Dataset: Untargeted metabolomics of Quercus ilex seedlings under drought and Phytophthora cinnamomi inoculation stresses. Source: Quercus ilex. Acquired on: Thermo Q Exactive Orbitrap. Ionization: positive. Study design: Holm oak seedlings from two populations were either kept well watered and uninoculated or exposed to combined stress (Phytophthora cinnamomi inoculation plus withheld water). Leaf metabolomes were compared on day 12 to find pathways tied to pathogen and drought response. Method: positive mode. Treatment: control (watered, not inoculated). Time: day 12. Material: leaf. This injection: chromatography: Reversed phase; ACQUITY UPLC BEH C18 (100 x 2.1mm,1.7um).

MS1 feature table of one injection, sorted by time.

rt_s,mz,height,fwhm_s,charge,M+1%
4,85.028,1.0e6,23,-,-
5,114.971,1.1e6,23,-,-
13,116.986,2.9e6,6,-,-
17,118.086,6.4e6,23,-,-
17,196.003,4.1e6,23,-,-
17,167.971,2.5e6,23,-,-
22,191.972,3.8e6,3,-,-
22,132.958,3.3e6,4,-,-
22,104.963,3.2e6,23,-,-
22,161.969,3.1e6,23,-,-
22,141.958,2.8e6,5,-,-
22,175.985,2.8e6,22,-,-
22,150.969,2.2e6,5,-,-
22,118.979,1.8e6,25,-,-
22,164.984,1.5e6,3,-,-
22,163.965,1.3e6,22,-,-
22,205.987,1.2e6,3,-,-
22,159.969,1.2e6,3,-,-
22,122.974,1.1e6,23,-,-
22,173.985,1.1e6,3,-,-
22,130.987,1.0e6,22,-,-
22,105.001,7.0e6,4,-,-
22,125.039,6.5e6,5,-,-
22,149.002,5.4e6,5,-,-
22,121.007,3.2e6,4,-,-
23,198.985,7.3e6,3,-,-
23,184.969,5.7e6,3,-,-
23,111.023,4.8e6,5,-,-
23,139.018,2.1e6,5,-,-
23,93.012,1.4e6,6,-,-
23,167.013,1.3e6,5,-,-
24,181.037,3.2e6,3,-,-
24,188.040,1.6e6,3,-,-
24,166.986,1.2e6,3,-,-
25,256.015,9.9e6,3,-,-
25,117.946,9.3e6,4,-,-
25,152.046,9.1e6,4,-,-
25,115.024,8.9e6,3,-,-
25,245.941,8.7e6,3,-,-
25,300.974,8.5e6,3,-,-
25,268.947,8.4e6,3,-,-
25,163.987,8.2e6,4,-,-
25,70.979,7.9e6,3,-,-
25,231.926,7.9e6,3,-,-
25,82.014,7.8e6,3,-,-
25,400.938,7.7e6,3,-,-
25,129.003,7.6e6,3,-,-
25,73.013,7.3e6,3,-,-
25,234.961,7.3e6,3,-,-
25,223.989,7.2e6,2,-,-
25,158.972,7.2e6,3,-,-
25,248.976,7.1e6,3,-,-
25,263.952,7.0e6,3,-,-
25,143.997,6.7e6,4,-,-
25,249.936,6.4e6,3,-,-
25,288.955,6.2e6,3,-,-
25,382.927,5.9e6,3,-,-
25,287.959,5.8e6,3,-,-
25,159.050,5.8e6,3,-,-
25,109.034,5.7e6,3,-,-
25,198.940,5.5e6,3,-,-
25,236.994,5.3e6,3,-,-
25,93.021,5.0e6,3,-,-
25,401.939,4.5e6,3,-,-
25,414.954,4.5e6,3,-,-
25,135.956,4.0e6,4,-,-
25,174.024,4.0e6,3,-,-
25,92.025,3.9e6,3,-,-
25,172.988,3.9e6,4,-,-
25,173.066,3.6e6,3,-,-
25,170.029,3.6e6,3,-,-
25,231.035,3.4e6,4,-,-
25,270.945,3.4e6,3,-,-
25,174.061,3.3e6,3,-,-
25,302.971,3.1e6,3,-,-
25,269.948,2.9e6,3,-,-
25,70.998,2.7e6,3,-,-
25,127.034,2.6e6,4,-,-
25,258.012,2.6e6,3,-,-
25,156.050,2.3e6,3,-,-
25,496.908,2.3e6,3,-,-
25,106.963,2.2e6,2,-,-
25,330.931,2.1e6,3,-,-
25,233.923,1.9e6,2,-,-
25,328.969,1.9e6,3,-,-
25,144.981,1.8e6,2,-,-
25,88.952,1.8e6,2,-,-
25,177.967,1.7e6,3,-,-
25,155.029,1.6e6,3,-,-
25,247.939,1.4e6,2,-,-
25,190.988,1.4e6,4,-,-
25,162.043,1.4e6,3,-,-
25,236.958,1.3e6,3,-,-
25,163.951,1.1e6,3,-,-
25,206.993,1.9e6,3,-,-
25,113.019,1.8e6,4,-,-
26,272.944,3.3e6,2,-,-
27,249.045,6.6e6,2,-,-
27,156.077,4.1e6,3,-,-
28,106.050,9.2e6,3,-,-
28,295.113,8.3e6,2,-,-
28,266.123,7.5e6,2,-,-
28,141.066,6.9e6,4,-,-
28,275.123,6.3e6,2,-,-
28,213.096,4.9e6,3,-,-
28,224.112,4.7e6,3,-,-
28,225.015,4.4e6,3,-,-
28,194.102,4.2e6,3,-,-
28,342.139,4.1e6,3,-,-
28,296.097,3.3e6,3,-,-
28,88.039,2.7e6,3,-,-
28,74.060,2.2e6,5,-,-
29,264.071,9.9e6,3,-,-
29,231.026,9.4e6,6,-,-
29,250.092,9.4e6,3,-,-
29,164.091,8.8e6,3,-,-
29,395.115,8.6e6,5,-,-
29,113.023,8.4e6,5,-,-
29,73.028,8.3e6,4,-,-
29,149.044,8.2e6,5,-,-
29,81.033,7.9e6,3,-,-
29,286.113,7.4e6,5,-,-
29,132.076,7.3e6,2,-,-
29,202.071,6.9e6,5,-,-
29,291.107,6.7e6,3,-,-
29,277.089,6.5e6,2,-,-
29,344.155,6.0e6,3,-,-
29,144.065,6.0e6,4,-,-
29,143.070,6.0e6,5,-,-
29,86.032,5.7e6,3,-,-
29,128.070,5.6e6,5,-,-
29,105.054,5.3e6,3,-,-
29,124.039,4.7e6,3,-,-
29,197.102,4.5e6,4,-,-
29,264.107,4.4e6,3,-,-
29,178.071,4.3e6,4,-,-
29,249.108,4.3e6,3,-,-
29,125.060,4.1e6,5,-,-
29,185.044,3.9e6,4,-,-
29,179.055,3.8e6,3,-,-
29,123.065,3.7e6,2,-,-
29,208.081,3.7e6,3,-,-
29,280.102,3.7e6,3,-,-
29,268.103,3.7e6,4,-,-
29,91.039,3.7e6,3,-,-
29,223.081,3.7e6,3,-,-
29,169.049,3.0e6,4,-,-
29,236.112,3.0e6,4,-,-
29,70.037,3.0e6,4,-,-
29,167.033,3.0e6,4,-,-
29,247.080,2.8e6,6,-,-
29,236.076,2.5e6,3,-,-
29,293.098,2.4e6,3,-,-
29,119.034,2.3e6,6,-,-
29,190.071,2.2e6,5,-,-
29,155.034,2.1e6,6,-,-
29,216.086,2.1e6,3,-,-
29,367.063,2.0e6,4,-,-
29,235.092,1.7e6,4,-,-
29,335.094,1.5e6,6,-,-
29,181.049,1.3e6,4,-,-
29,314.144,1.1e6,5,-,-
29,114.055,1.1e6,4,-,-
30,150.077,9.9e6,3,-,-
30,194.138,9.7e6,2,-,-
30,302.134,8.5e6,2,-,-
30,357.139,8.1e6,3,-,-
30,112.050,7.8e6,3,-,-
30,385.133,7.3e6,4,-,-
30,218.102,7.1e6,3,-,-
30,186.076,6.8e6,3,-,-
30,199.071,6.5e6,2,-,-
30,205.118,5.9e6,3,-,-
30,202.107,5.6e6,3,-,-
30,292.102,5.4e6,4,-,-
30,287.079,5.3e6,2,-,-
30,70.065,5.1e6,2,-,-
30,257.069,4.8e6,2,-,-
30,278.123,4.8e6,3,-,-
30,114.091,4.8e6,2,-,-
30,312.129,4.6e6,3,-,-
30,205.082,4.3e6,4,-,-
30,333.137,4.0e6,4,-,-
30,190.107,3.8e6,3,-,-
30,242.102,3.4e6,4,-,-
30,178.107,3.3e6,2,-,-
30,208.118,3.2e6,2,-,-
30,355.123,3.2e6,3,-,-
30,110.060,2.9e6,3,-,-
30,162.112,2.3e6,4,-,-
30,308.134,2.3e6,3,-,-
30,161.044,2.2e6,9,-,-
30,179.091,2.0e6,4,-,-
30,269.068,1.9e6,3,-,-
30,161.081,1.9e6,4,-,-
30,168.065,1.9e6,3,-,-
30,184.071,1.7e6,3,-,-
30,262.092,1.7e6,3,-,-
30,328.123,1.7e6,3,-,-
30,384.150,1.5e6,3,-,-
30,203.102,1.2e6,4,-,-
30,256.081,9.4e6,3,-,-
30,188.091,9.3e6,5,-,-
30,162.076,8.8e6,6,-,-
30,167.091,7.2e6,3,-,-
30,103.039,6.8e6,9,-,-
30,291.084,6.3e6,3,-,-
30,156.065,5.3e6,4,-,-
30,181.053,4.9e6,3,-,-
30,220.118,4.5e6,3,-,-
30,265.091,4.3e6,4,-,-
30,125.023,4.3e6,6,-,-
30,93.033,4.2e6,4,-,-
30,189.050,4.1e6,3,-,-
30,71.049,3.5e6,5,-,-
30,141.054,3.2e6,5,-,-
30,153.054,3.0e6,4,-,-
30,153.058,3.0e6,4,-,-
30,238.092,2.9e6,6,-,-
30,219.097,2.4e6,3,-,-
30,373.114,2.2e6,2,-,-
30,276.107,2.2e6,2,-,-
30,248.113,2.0e6,4,-,-
30,324.128,1.9e6,3,-,-
30,231.097,1.8e6,3,-,-
30,289.069,1.8e6,3,-,-
30,372.149,1.7e6,4,-,-
30,189.123,1.7e6,3,-,-
30,173.092,1.6e6,2,-,-
30,285.118,1.4e6,3,-,-
30,270.097,1.4e6,3,-,-
30,306.118,1.4e6,3,-,-
30,344.191,1.3e6,3,-,-
30,185.064,1.3e6,2,-,-
31,241.074,7.9e6,4,-,-
31,238.128,7.7e6,5,-,-
31,133.049,6.7e6,9,-,-
31,321.115,5.6e6,10,1,12
31,172.060,3.6e6,4,-,-
31,228.107,3.4e6,6,-,-
31,262.128,3.2e6,3,-,-
31,226.128,3.1e6,4,-,-
31,79.021,2.9e6,7,-,-
31,328.160,2.3e6,5,-,-
31,316.160,2.0e6,8,-,-
31,256.139,1.9e6,5,-,-
31,211.064,1.8e6,5,-,-
31,307.081,1.7e6,4,-,-
31,426.045,1.5e6,4,-,-
31,263.088,1.3e6,3,-,-
31,224.091,1.2e6,3,-,-
32,340.123,7.2e6,6,1,17
32,305.084,5.9e6,7,-,-
32,345.079,5.7e6,7,-,-
32,158.081,5.4e6,5,-,-
32,160.060,5.1e6,4,-,-
32,72.081,4.8e6,3,-,-
32,300.129,4.6e6,9,-,-
32,310.149,3.5e6,4,-,-
32,206.066,3.0e6,5,-,-
32,649.218,2.1e6,6,-,-
32,123.047,1.8e6,4,-,-
32,222.061,1.3e6,3,-,-
32,247.042,1.1e6,4,-,-
32,113.034,5.2e6,4,-,-
32,189.073,2.8e6,4,-,-
32,245.076,2.2e6,4,-,-
32,107.070,2.2e6,9,-,-
32,291.987,2.0e6,4,-,-
32,177.006,1.8e6,4,-,-
32,671.200,1.1e6,3,-,-
33,159.063,8.6e6,8,-,-
33,275.073,5.2e6,4,-,-
33,270.118,4.4e6,4,-,-
33,219.134,1.5e6,15,-,-
34,173.041,2.0e6,7,-,-
35,233.945,1.5e6,5,-,-
35,379.967,1.2e6,4,-,-
36,205.987,1.5e6,5,-,-
39,102.128,3.5e6,5,-,-
39,185.041,1.5e6,10,-,-
39,229.154,6.1e6,5,1,13
39,123.055,5.3e6,8,1,7
39,121.086,1.1e6,10,-,-
40,143.068,5.2e6,9,-,-
40,196.058,1.7e6,15,-,-
40,130.044,1.0e6,4,-,-
41,85.065,4.5e6,10,1,7
41,103.075,2.1e6,10,-,-
41,130.045,1.2e6,7,-,-
41,500.103,1.1e6,10,1,25
41,119.019,1.1e6,275,-,-
42,147.029,5.9e6,11,1,5
42,150.077,3.0e6,6,-,-
42,157.013,2.4e6,9,1,16
42,291.011,1.2e6,10,-,-
42,277.972,1.0e6,12,-,-
43,139.002,6.5e6,11,1,7
43,175.023,5.4e6,11,1,7
43,193.034,3.5e6,12,1,8
43,291.951,3.5e6,8,1,6
43,111.008,2.6e6,11,-,-
43,322.077,1.8e6,7,-,-
43,241.154,1.5e6,16,-,-
43,437.972,1.4e6,6,-,-
43,171.029,1.1e6,13,-,-
43,152.070,7.8e6,6,-,-
43,134.060,1.3e6,6,-,-
44,139.039,3.6e6,33,-,-
44,324.129,2.2e6,8,1,13
45,332.134,7.3e6,5,1,14
45,336.128,1.3e6,6,-,-
46,259.092,9.8e6,10,1,10
46,152.032,6.8e6,10,-,-
46,84.044,3.4e6,10,-,-
46,260.993,1.5e6,10,-,-
46,338.144,1.1e6,5,-,-
47,292.102,1.1e6,10,-,-
48,184.060,1.6e6,11,-,-
49,240.144,8.2e6,10,1,9
49,411.147,3.5e6,6,1,15
49,212.113,2.8e6,10,-,-
49,294.003,1.0e6,11,-,-
50,177.076,6.6e6,10,1,8
50,195.086,6.5e6,10,1,7
50,157.049,2.8e6,14,-,-
50,344.134,2.0e6,15,1,19
50,376.160,1.7e6,5,-,-
51,165.054,7.8e6,11,1,9
51,101.023,7.1e6,7,1,4
51,136.076,6.0e6,11,-,-
51,123.044,2.8e6,12,1,8
51,147.044,2.0e6,11,1,11
51,119.049,1.4e6,12,-,-
51,423.147,1.2e6,6,1,14
51,151.039,1.1e6,6,-,-
52,247.078,1.5e6,10,-,-
52,171.065,1.3e6,11,-,-
52,179.070,7.7e6,10,1,11
52,229.068,5.2e6,5,1,7
52,121.065,4.8e6,10,1,10
52,237.073,4.8e6,5,1,11
52,137.060,4.7e6,10,1,10
52,207.086,4.4e6,10,1,9
52,153.054,2.1e6,11,1,9
52,197.081,1.7e6,10,1,12
52,138.091,1.6e6,14,-,-
52,252.144,1.6e6,5,-,-
52,141.016,1.3e6,7,-,-
52,224.113,1.2e6,6,-,-
53,231.084,9.7e6,10,1,9
53,226.128,3.4e6,11,1,8
53,314.091,2.5e6,6,1,12
53,261.037,1.9e6,11,-,-
53,188.055,1.8e6,8,-,-
53,242.102,1.2e6,6,-,-
53,210.037,1.2e6,8,-,-
53,170.045,1.2e6,9,-,-
53,254.159,1.1e6,6,-,-
54,169.047,4.5e6,8,1,7
55,102.970,1.5e6,22,-,-
56,186.076,3.6e6,11,1,8
56,168.065,1.4e6,12,-,-
57,143.034,4.2e6,10,1,7
58,206.102,1.7e6,10,-,-
59,129.018,4.0e6,7,1,6
60,171.026,2.1e6,10,-,-
60,151.039,1.7e6,9,1,7
60,348.128,1.1e6,8,-,-
61,161.011,9.1e6,5,1,5
61,286.092,5.3e6,10,1,14
62,86.096,4.0e6,11,-,-
62,342.116,3.0e6,7,1,13
62,171.029,2.7e6,8,-,-
62,649.218,2.7e6,6,1,27
62,202.071,1.8e6,11,-,-
62,320.134,1.6e6,10,1,15
62,671.200,1.6e6,5,1,27
62,153.076,1.2e6,7,-,-
62,666.245,1.0e6,6,1,31
63,319.100,2.1e6,15,1,14
63,314.144,1.2e6,15,-,-
63,171.062,1.0e6,16,-,-
64,212.091,3.1e6,7,-,-
64,227.091,1.9e6,12,1,12
65,284.099,6.2e6,7,1,10
65,302.087,3.8e6,15,1,13
65,152.056,3.2e6,7,-,-
65,197.081,1.6e6,11,1,11
65,179.070,7.1e6,11,1,10
65,137.060,4.6e6,11,-,-
65,237.073,4.4e6,10,1,10
65,102.970,1.8e6,11,-,-
65,147.044,1.4e6,11,-,-
65,399.126,1.0e6,16,1,18
68,184.060,4.8e6,10,1,9
68,294.154,4.1e6,12,1,12
69,192.123,1.3e6,10,-,-
69,113.107,1.2e6,11,-,-
70,345.081,3.9e6,14,1,15
